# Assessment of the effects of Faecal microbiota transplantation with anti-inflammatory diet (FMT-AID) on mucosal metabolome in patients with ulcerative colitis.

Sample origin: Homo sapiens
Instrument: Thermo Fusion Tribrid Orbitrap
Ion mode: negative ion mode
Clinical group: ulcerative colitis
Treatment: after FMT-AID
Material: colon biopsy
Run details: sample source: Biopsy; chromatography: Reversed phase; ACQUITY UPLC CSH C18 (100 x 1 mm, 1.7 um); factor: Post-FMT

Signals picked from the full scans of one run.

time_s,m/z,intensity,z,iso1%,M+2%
649,102.9333,1.1e4,-,-,-
649,147.0298,9.7e3,-,-,-
650,612.3309,1.1e5,1,31,-
650,255.2331,8.1e4,1,17,-
650,510.3202,5.7e4,-,-,-
650,299.2232,4.0e4,-,-,-
650,509.3961,3.8e4,-,-,-
650,353.2160,2.6e4,-,-,-
650,498.3206,2.5e4,-,-,-
650,301.2387,2.4e4,-,-,-
650,494.3256,1.9e4,-,-,-
650,325.1730,1.7e4,-,-,-
650,463.3068,1.7e4,-,-,-
650,535.3089,1.4e4,-,-,-
650,311.1581,1.3e4,-,-,-
650,294.1788,1.3e4,-,-,-
652,323.2593,1.6e5,1,23,-
652,528.3309,8.2e4,1,29,-
652,333.2205,7.6e4,1,18,28
652,632.3185,7.3e4,1,28,-
652,711.4231,6.1e4,-,-,-
652,489.2861,3.4e4,-,-,-
652,299.3146,3.2e4,-,-,-
652,343.2491,2.9e4,-,-,-
652,650.2769,2.6e4,-,-,-
652,610.4190,1.9e4,-,-,-
652,369.3012,1.2e4,-,-,-
654,335.2359,1.3e5,-,-,-
654,818.5928,9.1e4,-,-,-
654,599.5259,8.5e4,-,-,-
654,529.2809,8.0e4,1,40,-
654,412.3433,6.0e4,-,-,-
654,554.3020,5.0e4,-,-,-
654,337.2333,3.7e4,-,-,-
654,458.2679,3.1e4,-,-,-
654,504.3093,2.7e4,-,-,-
654,429.2172,1.9e4,-,-,-
656,299.2725,4.6e4,-,-,-
656,345.2648,3.0e4,-,-,-
657,295.2281,8.6e4,1,18,-
657,727.4188,3.2e4,-,-,-
657,446.3279,1.6e4,-,-,-
659,403.3067,4.8e4,-,-,-
659,393.2779,4.7e4,-,-,-
659,725.4025,3.9e4,-,-,-
659,635.4793,3.0e4,-,-,-
659,544.2667,2.6e4,-,-,-
659,477.3430,2.3e4,-,-,-
659,554.3830,2.0e4,-,-,-
659,395.2747,1.7e4,-,-,-
659,374.2914,1.6e4,-,-,-
659,439.2257,1.2e4,-,-,-
659,768.5565,9.9e3,-,-,-
661,614.3464,1.6e5,1,37,-
661,778.5612,1.3e5,1,48,14
661,490.3304,1.1e5,1,25,-
661,377.2828,8.9e4,-,-,-
661,473.2827,8.1e4,1,34,-
661,485.2826,7.0e4,1,32,-
661,747.5665,5.6e4,-,-,-
661,415.2257,5.5e4,1,25,-
661,805.5805,5.3e4,-,-,-
661,451.2832,5.0e4,-,-,-
661,375.2307,4.9e4,-,-,-
661,383.1897,4.5e4,-,-,-
661,776.5438,3.8e4,1,50,-
661,554.3474,3.3e4,-,-,-
661,700.5293,3.3e4,1,45,-
661,435.2880,3.2e4,-,-,-
661,470.1976,3.1e4,-,-,-
661,748.5298,3.0e4,1,45,-
661,744.5558,2.9e4,1,62,-
661,313.1577,2.5e4,-,-,-
661,420.2599,2.4e4,-,-,-
661,429.2970,2.3e4,-,-,-
661,381.2470,1.8e4,-,-,-
661,339.2541,1.7e4,-,-,-
661,447.2517,1.7e4,-,-,-
661,285.1263,1.6e4,-,-,-
661,433.2724,1.5e4,-,-,-
661,148.9187,1.4e4,-,-,-
661,319.1916,1.2e4,-,-,-
661,197.0407,1.2e4,-,-,-
661,775.5493,1.1e4,-,-,-
661,181.0635,1.1e4,-,-,-
661,339.1735,1.0e4,-,-,-
663,283.2644,1.3e5,1,20,-
663,173.5380,7.3e4,-,-,-
663,670.2894,1.7e4,-,-,-
665,530.3022,1.5e5,1,22,30
665,257.2123,9.4e4,-,-,-
665,582.5105,7.8e4,1,36,-
665,397.3073,7.5e4,-,-,-
665,386.2914,7.2e4,-,-,-
665,626.2769,5.8e4,-,-,-
665,612.2614,2.9e4,-,-,-
665,371.3170,2.3e4,-,-,-
665,329.2700,2.3e4,-,-,-
665,584.3568,2.3e4,-,-,-
665,325.2750,1.9e4,-,-,-
